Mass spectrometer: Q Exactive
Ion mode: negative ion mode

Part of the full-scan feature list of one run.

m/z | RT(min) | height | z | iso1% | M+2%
261.006 | 5.14 | 6.9e4 | - | - | -
915.191 | 5.14 | 5.4e4 | - | - | -
174.041 | 5.14 | 4.8e4 | - | - | -
128.036 | 5.17 | 6.0e5 | 1 | 5 | -
236.005 | 5.17 | 1.2e5 | - | - | -
136.101 | 5.17 | 1.1e5 | - | - | -
129.015 | 5.17 | 1.1e5 | - | - | -
130.051 | 5.19 | 1.3e5 | - | - | -
114.020 | 5.22 | 3.4e5 | - | - | -
93.035 | 5.22 | 5.4e4 | - | - | -
294.994 | 5.24 | 2.9e5 | - | - | -
104.036 | 5.24 | 4.7e4 | - | - | -
372.972 | 5.27 | 2.4e5 | - | - | -
291.053 | 5.27 | 1.5e5 | - | - | -
129.015 | 5.27 | 1.4e5 | - | - | -
305.033 | 5.27 | 8.4e4 | - | - | -
398.059 | 5.27 | 8.1e4 | 1 | 9 | -
191.090 | 5.27 | 7.6e4 | - | - | -
115.040 | 5.27 | 5.9e4 | - | - | -
290.057 | 5.27 | 5.0e4 | - | - | -
160.062 | 5.29 | 1.1e5 | - | - | -
188.021 | 5.29 | 6.9e4 | - | - | -
191.008 | 5.29 | 5.1e4 | - | - | -
623.093 | 5.32 | 8.3e4 | - | - | -
125.900 | 5.32 | 7.0e4 | - | - | -
145.034 | 5.32 | 5.4e4 | - | - | -
154.088 | 5.32 | 4.9e4 | - | - | -
72.017 | 5.34 | 4.9e4 | - | - | -
157.051 | 5.34 | 4.8e4 | - | - | -
87.020 | 5.34 | 4.5e4 | - | - | -
72.993 | 5.37 | 4.0e5 | - | - | -
191.029 | 5.37 | 1.2e5 | - | - | -
191.028 | 5.37 | 1.1e5 | - | - | -
259.031 | 5.37 | 8.2e4 | - | - | -
96.009 | 5.37 | 6.2e4 | - | - | -
305.069 | 5.37 | 5.7e4 | - | - | -
130.993 | 5.37 | 5.5e4 | - | - | -
210.983 | 5.37 | 5.3e4 | - | - | -
274.021 | 5.37 | 4.9e4 | - | - | -
309.047 | 5.39 | 1.1e5 | - | - | -
172.958 | 5.39 | 1.0e5 | - | - | -
100.986 | 5.39 | 7.4e4 | - | - | -
171.067 | 5.39 | 5.0e4 | - | - | -
126.020 | 5.42 | 1.1e5 | - | - | -
191.011 | 5.44 | 1.6e5 | - | - | -
248.021 | 5.44 | 8.4e4 | - | - | -
343.053 | 5.44 | 6.2e4 | - | - | -
107.934 | 5.44 | 4.7e4 | - | - | -
125.047 | 5.47 | 1.3e5 | - | - | -
378.038 | 5.47 | 8.3e4 | - | - | -
125.900 | 5.47 | 7.3e4 | - | - | -
244.047 | 5.52 | 6.9e4 | - | - | -
191.012 | 5.54 | 1.7e5 | - | - | -
128.980 | 5.54 | 1.1e5 | - | - | -
214.833 | 5.54 | 4.9e4 | - | - | -
344.032 | 5.56 | 1.6e5 | - | - | -
361.023 | 5.56 | 1.0e5 | - | - | -
372.039 | 5.56 | 7.7e4 | - | - | -
433.081 | 5.56 | 5.3e4 | - | - | -
407.065 | 5.57 | 3.0e5 | - | - | -
376.070 | 5.57 | 2.9e5 | - | - | -
395.065 | 5.57 | 2.0e5 | - | - | -
129.015 | 5.57 | 1.7e5 | - | - | -
435.040 | 5.57 | 1.6e5 | 1 | 22 | -
305.069 | 5.57 | 1.1e5 | - | - | -
190.949 | 5.57 | 1.0e5 | - | - | -
335.080 | 5.57 | 8.2e4 | - | - | -
439.054 | 5.57 | 7.3e4 | - | - | -
160.026 | 5.57 | 7.3e4 | - | - | -
318.053 | 5.57 | 7.0e4 | - | - | -
317.033 | 5.57 | 6.7e4 | - | - | -
350.063 | 5.57 | 6.6e4 | - | - | -
422.076 | 5.57 | 6.2e4 | - | - | -
320.068 | 5.57 | 5.6e4 | - | - | -
394.068 | 5.57 | 4.9e4 | - | - | -
87.009 | 5.59 | 5.8e5 | - | - | -
187.025 | 5.59 | 4.4e5 | - | - | -
191.007 | 5.59 | 5.3e4 | - | - | -
212.835 | 5.59 | 4.6e4 | - | - | -
191.089 | 5.62 | 1.3e5 | - | - | -
201.041 | 5.62 | 8.5e4 | - | - | -
220.010 | 5.62 | 5.1e4 | - | - | -
194.869 | 5.62 | 4.9e4 | - | - | -
376.070 | 5.64 | 1.2e5 | - | - | -
134.047 | 5.64 | 9.1e4 | - | - | -
129.060 | 5.64 | 5.9e4 | - | - | -
348.075 | 5.64 | 5.3e4 | - | - | -
407.046 | 5.64 | 4.5e4 | - | - | -
129.015 | 5.67 | 1.9e5 | - | - | -
115.040 | 5.67 | 6.5e4 | - | - | -
390.983 | 5.67 | 4.8e4 | - | - | -
400.034 | 5.69 | 3.1e5 | - | - | -
321.064 | 5.69 | 1.9e5 | - | - | -
191.029 | 5.69 | 1.9e5 | - | - | -
461.075 | 5.69 | 1.4e5 | - | - | -
125.900 | 5.69 | 1.2e5 | - | - | -
256.047 | 5.69 | 1.1e5 | - | - | -
288.976 | 5.69 | 6.2e4 | - | - | -
143.035 | 5.69 | 5.8e4 | - | - | -
196.867 | 5.69 | 5.5e4 | - | - | -
231.052 | 5.69 | 5.4e4 | - | - | -
129.015 | 5.72 | 2.6e5 | - | - | -
206.067 | 5.72 | 5.8e4 | - | - | -
155.023 | 5.72 | 5.2e4 | - | - | -
173.070 | 5.72 | 4.6e4 | - | - | -
159.030 | 5.74 | 1.8e5 | - | - | -
129.031 | 5.74 | 1.4e5 | - | - | -
86.025 | 5.74 | 1.2e5 | - | - | -
320.035 | 5.74 | 5.4e4 | - | - | -
194.992 | 5.77 | 1.6e5 | - | - | -
210.983 | 5.77 | 8.1e4 | - | - | -
130.051 | 5.77 | 5.7e4 | - | - | -
395.065 | 5.79 | 5.7e5 | 1 | 8 | 8
100.004 | 5.79 | 5.0e5 | - | - | -
319.048 | 5.79 | 4.7e5 | - | - | -
423.060 | 5.79 | 4.7e5 | 1 | 17 | -
407.064 | 5.79 | 4.4e5 | - | - | -
72.993 | 5.79 | 4.3e5 | - | - | -
379.033 | 5.79 | 4.0e5 | - | - | -
393.038 | 5.79 | 3.9e5 | - | - | -
277.021 | 5.79 | 2.9e5 | - | - | -
128.980 | 5.79 | 2.8e5 | - | - | -
420.047 | 5.79 | 2.8e5 | - | - | -
217.016 | 5.79 | 2.8e5 | - | - | -
88.988 | 5.79 | 2.6e5 | - | - | -
407.029 | 5.79 | 2.4e5 | - | - | -
394.081 | 5.79 | 2.4e5 | - | - | -
156.031 | 5.79 | 2.0e5 | - | - | -
422.075 | 5.79 | 2.0e5 | - | - | -
348.063 | 5.79 | 1.7e5 | - | - | -
394.068 | 5.79 | 1.7e5 | - | - | -
404.065 | 5.79 | 1.5e5 | - | - | -
467.085 | 5.79 | 1.4e5 | - | - | -
351.038 | 5.79 | 1.4e5 | - | - | -
439.054 | 5.79 | 1.4e5 | - | - | -
389.066 | 5.79 | 1.4e5 | - | - | -
426.070 | 5.79 | 1.3e5 | - | - | -
325.042 | 5.79 | 1.3e5 | - | - | -
318.052 | 5.79 | 1.2e5 | - | - | -
435.059 | 5.79 | 1.1e5 | - | - | -
291.036 | 5.79 | 1.1e5 | - | - | -
397.043 | 5.79 | 1.1e5 | - | - | -
347.044 | 5.79 | 1.1e5 | - | - | -
437.039 | 5.79 | 1.0e5 | - | - | -
318.065 | 5.79 | 1.0e5 | - | - | -
407.076 | 5.79 | 1.0e5 | - | - | -
348.075 | 5.79 | 1.0e5 | - | - | -
374.055 | 5.79 | 9.6e4 | - | - | -
403.033 | 5.79 | 9.4e4 | - | - | -
406.032 | 5.79 | 9.3e4 | - | - | -
335.027 | 5.79 | 8.7e4 | - | - | -
179.057 | 5.79 | 8.5e4 | - | - | -
194.028 | 5.79 | 7.7e4 | - | - | -
300.017 | 5.79 | 7.7e4 | - | - | -
209.067 | 5.79 | 7.0e4 | - | - | -
337.059 | 5.79 | 6.9e4 | - | - | -
292.067 | 5.79 | 5.9e4 | - | - | -
479.086 | 5.79 | 5.5e4 | - | - | -
337.907 | 5.79 | 5.3e4 | - | - | -
391.007 | 5.79 | 5.3e4 | - | - | -
335.080 | 5.79 | 4.8e4 | - | - | -
453.106 | 5.79 | 4.7e4 | - | - | -
377.018 | 5.79 | 4.7e4 | - | - | -
449.075 | 5.79 | 4.7e4 | - | - | -
491.084 | 5.79 | 4.5e4 | - | - | -
261.062 | 5.81 | 2.0e5 | - | - | -
191.028 | 5.82 | 3.6e5 | - | - | -
429.053 | 5.82 | 1.2e5 | - | - | -
233.043 | 5.82 | 9.1e4 | - | - | -
386.055 | 5.82 | 8.3e4 | - | - | -
188.021 | 5.82 | 7.7e4 | - | - | -
146.983 | 5.82 | 5.9e4 | - | - | -
294.983 | 5.82 | 5.5e4 | - | - | -
129.009 | 5.82 | 5.3e4 | - | - | -
143.072 | 5.82 | 5.0e4 | - | - | -
370.012 | 5.82 | 4.9e4 | - | - | -
350.034 | 5.82 | 4.9e4 | - | - | -
377.036 | 5.82 | 4.6e4 | - | - | -
317.016 | 5.83 | 3.0e5 | - | - | -
191.011 | 5.84 | 4.3e5 | - | - | -
171.030 | 5.84 | 1.5e5 | - | - | -
435.959 | 5.84 | 1.2e5 | - | - | -
383.068 | 5.84 | 9.9e4 | - | - | -
237.026 | 5.84 | 9.6e4 | - | - | -
162.013 | 5.84 | 7.5e4 | - | - | -
238.979 | 5.84 | 6.6e4 | - | - | -
234.986 | 5.84 | 5.9e4 | - | - | -
295.008 | 5.84 | 5.0e4 | - | - | -
352.090 | 5.84 | 4.7e4 | - | - | -
358.060 | 5.84 | 4.5e4 | - | - | -
129.059 | 5.86 | 2.7e5 | - | - | -
173.001 | 5.86 | 2.0e5 | - | - | -
417.048 | 5.86 | 9.6e4 | - | - | -
575.076 | 5.86 | 8.7e4 | - | - | -
384.098 | 5.86 | 8.6e4 | - | - | -
582.064 | 5.86 | 8.6e4 | - | - | -
558.069 | 5.86 | 6.9e4 | - | - | -
635.056 | 5.86 | 5.4e4 | - | - | -
247.046 | 5.86 | 5.2e4 | - | - | -
199.013 | 5.89 | 1.7e5 | - | - | -
191.032 | 5.89 | 1.6e5 | - | - | -
103.023 | 5.89 | 1.6e5 | - | - | -
129.026 | 5.89 | 1.5e5 | - | - | -
251.018 | 5.89 | 1.2e5 | - | - | -
173.069 | 5.89 | 1.1e5 | - | - | -
113.013 | 5.89 | 9.9e4 | - | - | -
293.998 | 5.89 | 9.0e4 | - | - | -
189.041 | 5.89 | 8.5e4 | - | - | -
325.019 | 5.89 | 8.4e4 | - | - | -
313.018 | 5.89 | 7.4e4 | - | - | -
438.080 | 5.89 | 6.3e4 | - | - | -
407.101 | 5.89 | 5.2e4 | - | - | -
486.039 | 5.89 | 4.8e4 | - | - | -
216.015 | 5.91 | 6.6e5 | - | - | -
73.030 | 5.91 | 4.5e5 | - | - | -
175.014 | 5.91 | 3.9e5 | - | - | -
141.020 | 5.91 | 3.9e5 | - | - | -
369.008 | 5.91 | 3.0e5 | - | - | -
351.022 | 5.91 | 2.9e5 | - | - | -
293.052 | 5.91 | 1.8e5 | - | - | -
303.036 | 5.91 | 1.6e5 | - | - | -
346.042 | 5.91 | 1.4e5 | - | - | -
223.035 | 5.91 | 1.3e5 | - | - | -
147.019 | 5.91 | 1.2e5 | - | - | -
245.031 | 5.91 | 1.1e5 | - | - | -
228.000 | 5.91 | 1.0e5 | - | - | -
208.047 | 5.91 | 8.0e4 | - | - | -
416.066 | 5.91 | 7.7e4 | - | - | -
281.052 | 5.91 | 7.2e4 | - | - | -
388.022 | 5.91 | 7.1e4 | - | - | -
355.013 | 5.91 | 6.7e4 | - | - | -
394.068 | 5.91 | 6.6e4 | - | - | -
143.044 | 5.91 | 6.4e4 | - | - | -
394.042 | 5.91 | 5.9e4 | - | - | -
363.021 | 5.91 | 5.8e4 | - | - | -
417.949 | 5.91 | 5.4e4 | - | - | -
264.997 | 5.91 | 5.3e4 | - | - | -
318.019 | 5.91 | 5.0e4 | - | - | -
502.981 | 5.91 | 4.9e4 | - | - | -
468.014 | 5.91 | 4.8e4 | - | - | -
388.970 | 5.93 | 5.7e4 | - | - | -
431.069 | 5.94 | 5.2e5 | - | - | -
218.031 | 5.94 | 5.0e5 | - | - | -
172.026 | 5.94 | 3.6e5 | - | - | -
418.044 | 5.94 | 3.4e5 | 1 | 20 | -
395.065 | 5.94 | 3.3e5 | - | - | -
599.021 | 5.94 | 2.7e5 | 1 | 23 | -
399.043 | 5.94 | 1.8e5 | - | - | -
411.044 | 5.94 | 1.6e5 | - | - | -
207.015 | 5.94 | 1.6e5 | - | - | -
150.049 | 5.94 | 1.3e5 | - | - | -
273.026 | 5.94 | 1.2e5 | - | - | -
375.039 | 5.94 | 1.0e5 | - | - | -
428.058 | 5.94 | 9.9e4 | - | - | -
302.052 | 5.94 | 9.9e4 | - | - | -
556.082 | 5.94 | 9.1e4 | - | - | -
394.053 | 5.94 | 8.5e4 | - | - | -
400.074 | 5.94 | 8.3e4 | - | - | -
439.055 | 5.94 | 7.6e4 | - | - | -
294.047 | 5.94 | 7.5e4 | - | - | -
233.008 | 5.94 | 7.3e4 | - | - | -
406.081 | 5.94 | 7.1e4 | - | - | -
417.061 | 5.94 | 7.1e4 | - | - | -
338.973 | 5.94 | 6.5e4 | - | - | -
331.030 | 5.94 | 6.3e4 | - | - | -
288.042 | 5.94 | 6.1e4 | - | - | -
436.092 | 5.94 | 6.1e4 | - | - | -
432.060 | 5.94 | 5.7e4 | - | - | -
407.076 | 5.94 | 5.7e4 | - | - | -
379.017 | 5.94 | 5.6e4 | - | - | -
367.070 | 5.94 | 5.5e4 | - | - | -
555.067 | 5.94 | 5.3e4 | - | - | -
404.054 | 5.94 | 5.0e4 | - | - | -
351.057 | 5.94 | 4.9e4 | - | - | -
288.008 | 5.94 | 4.9e4 | - | - | -
368.997 | 5.94 | 4.6e4 | - | - | -
565.051 | 5.96 | 1.6e5 | 1 | 35 | -
422.059 | 5.96 | 1.4e5 | - | - | -
487.021 | 5.96 | 1.4e5 | - | - | -
382.064 | 5.96 | 6.1e5 | - | - | -
127.004 | 5.96 | 4.9e5 | - | - | -
381.080 | 5.96 | 3.9e5 | - | - | -
228.994 | 5.96 | 3.8e5 | - | - | -
385.052 | 5.96 | 3.8e5 | - | - | -
583.062 | 5.96 | 3.5e5 | 1 | 20 | 6
275.041 | 5.96 | 2.6e5 | - | - | -
116.983 | 5.96 | 2.6e5 | - | - | -
208.986 | 5.96 | 2.5e5 | - | - | -
372.027 | 5.96 | 2.4e5 | - | - | -
94.030 | 5.96 | 2.1e5 | - | - | -
162.041 | 5.96 | 2.0e5 | - | - | -
319.032 | 5.96 | 2.0e5 | - | - | -
152.036 | 5.96 | 1.9e5 | - | - | -
469.011 | 5.96 | 1.9e5 | - | - | -
382.036 | 5.96 | 1.9e5 | - | - | -
308.987 | 5.96 | 1.8e5 | - | - | -
178.044 | 5.96 | 1.8e5 | - | - | -
367.042 | 5.96 | 1.5e5 | - | - | -
174.017 | 5.96 | 1.4e5 | - | - | -
417.030 | 5.96 | 1.4e5 | - | - | -
412.074 | 5.96 | 1.4e5 | 1 | 22 | -
235.027 | 5.96 | 1.1e5 | - | - | -
214.120 | 5.96 | 1.1e5 | - | - | -
366.058 | 5.96 | 9.7e4 | - | - | -
305.052 | 5.96 | 9.1e4 | - | - | -
234.043 | 5.96 | 7.8e4 | - | - | -
259.010 | 5.96 | 7.4e4 | - | - | -
234.026 | 5.96 | 7.4e4 | - | - | -
281.249 | 5.96 | 7.3e4 | - | - | -
233.155 | 5.96 | 5.8e4 | - | - | -
407.006 | 5.96 | 5.7e4 | - | - | -
537.055 | 5.96 | 5.5e4 | - | - | -
269.029 | 5.96 | 5.4e4 | - | - | -
279.953 | 5.96 | 5.1e4 | - | - | -
233.046 | 5.96 | 5.0e4 | - | - | -
295.031 | 5.98 | 2.8e5 | 1 | 14 | -
203.083 | 5.99 | 4.9e5 | - | - | -
389.053 | 5.99 | 3.4e5 | - | - | -
129.024 | 5.99 | 3.3e5 | - | - | -
287.005 | 5.99 | 2.6e5 | - | - | -
410.059 | 5.99 | 2.1e5 | - | - | -
194.992 | 5.99 | 1.5e5 | - | - | -
226.013 | 5.99 | 1.1e5 | - | - | -
125.900 | 5.99 | 1.0e5 | - | - | -
396.051 | 5.99 | 1.0e5 | - | - | -
118.999 | 5.99 | 8.6e4 | - | - | -
320.063 | 5.99 | 8.1e4 | - | - | -
292.068 | 5.99 | 8.0e4 | - | - | -
389.065 | 5.99 | 6.2e4 | - | - | -
134.047 | 5.99 | 5.2e4 | - | - | -
564.054 | 5.99 | 5.0e4 | - | - | -
341.014 | 5.99 | 5.0e4 | - | - | -
564.961 | 5.99 | 4.9e4 | - | - | -
422.075 | 5.99 | 4.8e4 | - | - | -
430.085 | 5.99 | 4.7e4 | - | - | -
391.069 | 6.01 | 4.9e5 | - | - | -
336.035 | 6.01 | 9.9e4 | - | - | -
443.014 | 6.01 | 7.7e4 | - | - | -
100.004 | 6.01 | 5.2e5 | - | - | -
365.055 | 6.01 | 5.1e5 | - | - | -
113.991 | 6.01 | 4.1e5 | - | - | -
191.029 | 6.01 | 3.6e5 | - | - | -
557.066 | 6.01 | 3.1e5 | - | - | -
220.047 | 6.01 | 3.0e5 | - | - | -
289.038 | 6.01 | 2.9e5 | 1 | 22 | -
158.994 | 6.01 | 2.3e5 | - | - | -
86.033 | 6.01 | 2.0e5 | - | - | -
259.046 | 6.01 | 1.6e5 | - | - | -
142.015 | 6.01 | 1.5e5 | - | - | -
461.025 | 6.01 | 1.4e5 | - | - | -
313.005 | 6.01 | 1.3e5 | - | - | -
114.992 | 6.01 | 9.6e4 | - | - | -
76.970 | 6.01 | 9.4e4 | - | - | -
601.072 | 6.01 | 6.7e4 | - | - | -
232.937 | 6.01 | 6.6e4 | - | - | -
383.061 | 6.01 | 6.6e4 | - | - | -
274.057 | 6.01 | 6.3e4 | - | - | -
441.070 | 6.01 | 6.2e4 | - | - | -
377.036 | 6.01 | 5.9e4 | - | - | -
170.994 | 6.01 | 5.7e4 | - | - | -
480.071 | 6.01 | 5.5e4 | - | - | -
571.025 | 6.01 | 4.6e4 | - | - | -
366.041 | 6.04 | 5.5e5 | - | - | -
402.062 | 6.04 | 5.4e5 | - | - | -
131.024 | 6.04 | 5.2e5 | - | - | -
118.015 | 6.04 | 5.0e5 | - | - | -
129.059 | 6.04 | 3.1e5 | - | - | -
281.016 | 6.04 | 2.9e5 | - | - | -
387.019 | 6.04 | 1.7e5 | - | - | -
338.046 | 6.04 | 1.5e5 | - | - | -
390.073 | 6.04 | 1.2e5 | - | - | -
232.047 | 6.04 | 1.1e5 | - | - | -
112.004 | 6.04 | 1.1e5 | - | - | -
113.025 | 6.04 | 9.5e4 | - | - | -
263.041 | 6.04 | 9.4e4 | - | - | -
432.072 | 6.04 | 8.6e4 | - | - | -
382.083 | 6.04 | 8.1e4 | - | - | -
189.041 | 6.04 | 8.1e4 | - | - | -
386.035 | 6.04 | 7.5e4 | - | - | -
204.086 | 6.04 | 7.3e4 | - | - | -
247.046 | 6.04 | 7.3e4 | - | - | -
392.073 | 6.04 | 6.8e4 | - | - | -
354.961 | 6.04 | 6.6e4 | - | - | -
233.125 | 6.04 | 6.4e4 | - | - | -
408.033 | 6.04 | 6.2e4 | - | - | -
391.054 | 6.04 | 6.0e4 | - | - | -
352.025 | 6.04 | 4.9e4 | - | - | -
539.053 | 6.06 | 1.1e5 | - | - | -
250.057 | 6.06 | 2.6e5 | - | - | -
191.090 | 6.06 | 2.4e5 | - | - | -
154.015 | 6.06 | 2.3e5 | - | - | -
173.003 | 6.06 | 1.8e5 | - | - | -
173.070 | 6.06 | 1.5e5 | - | - | -
251.041 | 6.06 | 8.8e4 | - | - | -
99.035 | 6.06 | 8.8e4 | - | - | -
315.034 | 6.06 | 7.1e4 | - | - | -
143.044 | 6.06 | 6.6e4 | - | - | -
512.090 | 6.06 | 6.4e4 | - | - | -
154.058 | 6.09 | 4.5e5 | - | - | -
72.993 | 6.09 | 4.3e5 | - | - | -
